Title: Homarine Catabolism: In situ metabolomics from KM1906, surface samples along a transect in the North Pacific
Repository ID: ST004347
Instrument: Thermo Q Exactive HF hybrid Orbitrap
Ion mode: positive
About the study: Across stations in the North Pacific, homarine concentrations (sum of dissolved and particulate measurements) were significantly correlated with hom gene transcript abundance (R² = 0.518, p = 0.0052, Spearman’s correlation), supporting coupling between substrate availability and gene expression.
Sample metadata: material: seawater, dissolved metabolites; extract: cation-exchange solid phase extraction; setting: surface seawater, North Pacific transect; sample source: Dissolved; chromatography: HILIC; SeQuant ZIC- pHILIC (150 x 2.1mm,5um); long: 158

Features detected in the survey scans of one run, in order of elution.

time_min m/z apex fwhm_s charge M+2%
2.23 186.185 3.1e4 12 - -
2.24 421.093 1.0e5 4 - -
2.24 169.102 8.9e4 4 - -
2.24 137.071 8.9e4 9 - -
2.24 199.050 8.3e4 13 - -
2.24 195.113 8.2e4 6 - -
2.24 136.039 8.0e4 5 - -
2.24 183.113 7.9e4 14 - -
2.24 183.102 7.5e4 10 - -
2.24 292.061 7.1e4 6 - -
2.24 469.339 7.1e4 4 - -
2.24 169.097 7.1e4 5 - -
2.24 139.087 7.0e4 7 - -
2.24 244.155 7.0e4 11 - -
2.24 99.045 7.0e4 4 - -
2.24 184.097 6.9e4 10 - -
2.24 198.113 6.2e4 14 - -
2.24 238.086 6.0e4 12 - -
2.24 167.082 5.6e4 6 - -
2.24 216.123 5.4e4 14 - -
2.24 346.175 5.4e4 6 - -
2.24 165.091 5.3e4 8 - -
2.24 240.077 5.0e4 9 - -
2.24 243.134 4.9e4 8 - -
2.24 181.097 4.6e4 17 - -
2.24 210.113 4.5e4 18 - -
2.24 237.066 4.5e4 5 - -
2.24 140.071 4.4e4 6 - -
2.24 115.076 4.3e4 6 - -
2.24 230.970 4.2e4 6 - -
2.24 262.144 3.5e4 26 - -
2.24 132.121 2.9e4 51 - -
2.25 182.118 1.0e5 6 - -
2.25 206.140 1.0e5 4 - -
2.25 128.050 1.0e5 7 - -
2.25 185.117 9.9e4 4 - -
2.25 197.129 9.6e4 6 - -
2.25 255.076 9.3e4 5 - -
2.25 141.091 8.8e4 4 - -
2.25 220.154 8.8e4 4 - -
2.25 185.071 8.8e4 6 - -
2.25 242.045 8.7e4 4 - -
2.25 317.092 8.7e4 6 - -
2.25 187.087 8.5e4 4 - -
2.25 264.181 8.3e4 4 - -
2.25 291.077 8.2e4 6 - -
2.25 211.108 7.9e4 4 - -
2.25 218.139 7.7e4 8 - -
2.25 142.086 7.5e4 18 - -
2.25 123.081 7.5e4 5 - -
2.25 192.102 7.4e4 5 - -
2.25 196.097 7.3e4 5 - -
2.25 243.077 7.1e4 4 - -
2.25 256.154 7.0e4 4 - -
2.25 229.118 6.9e4 6 - -
2.25 178.086 6.5e4 4 - -
2.25 249.124 6.0e4 5 - -
2.25 201.112 5.9e4 4 - -
2.25 242.139 5.9e4 8 - -
2.25 173.117 5.7e4 13 - -
2.25 198.066 5.6e4 28 - -
2.25 196.087 5.6e4 21 - -
2.25 236.092 5.5e4 4 - -
2.25 212.128 5.4e4 5 - -
2.25 137.096 5.3e4 7 - -
2.25 240.123 4.9e4 12 - -
2.25 82.053 4.8e4 134 - -
2.25 221.071 4.7e4 5 - -
2.25 254.046 4.6e4 4 - -
2.25 159.102 4.6e4 4 - -
2.25 293.092 4.6e4 8 - -
2.25 180.021 4.6e4 9 - -
2.25 222.113 4.5e4 21 - -
2.25 206.118 4.4e4 4 - -
2.25 279.134 4.0e4 5 - -
2.25 167.045 4.0e4 6 - -
2.25 203.082 3.7e4 5 - -
2.25 280.061 3.4e4 4 - -
2.27 243.170 8.8e4 18 - -
2.27 315.301 7.3e4 12 - -
2.27 204.123 6.2e4 5 - -
2.27 256.166 5.1e4 8 - -
2.27 82.066 4.8e4 5 - -
2.27 257.056 4.5e4 7 - -
2.27 77.039 4.4e4 10 - -
2.27 228.123 4.3e4 10 - -
2.27 99.092 4.3e4 36 - -
2.27 170.154 4.0e4 9 - -
2.27 109.076 3.3e4 30 - -
2.27 185.129 3.1e4 21 - -
2.28 217.107 9.5e4 5 - -
2.28 186.055 7.0e4 16 - -
2.28 173.129 4.6e4 18 - -
2.28 128.071 4.0e4 18 - -
2.28 328.164 2.8e4 9 - -
2.32 141.113 1.0e5 27 - -
2.32 166.050 3.5e4 32 - -
2.32 148.039 2.3e4 34 - -
2.33 140.082 1.7e4 8 - -
2.36 111.056 7.2e4 19 - -
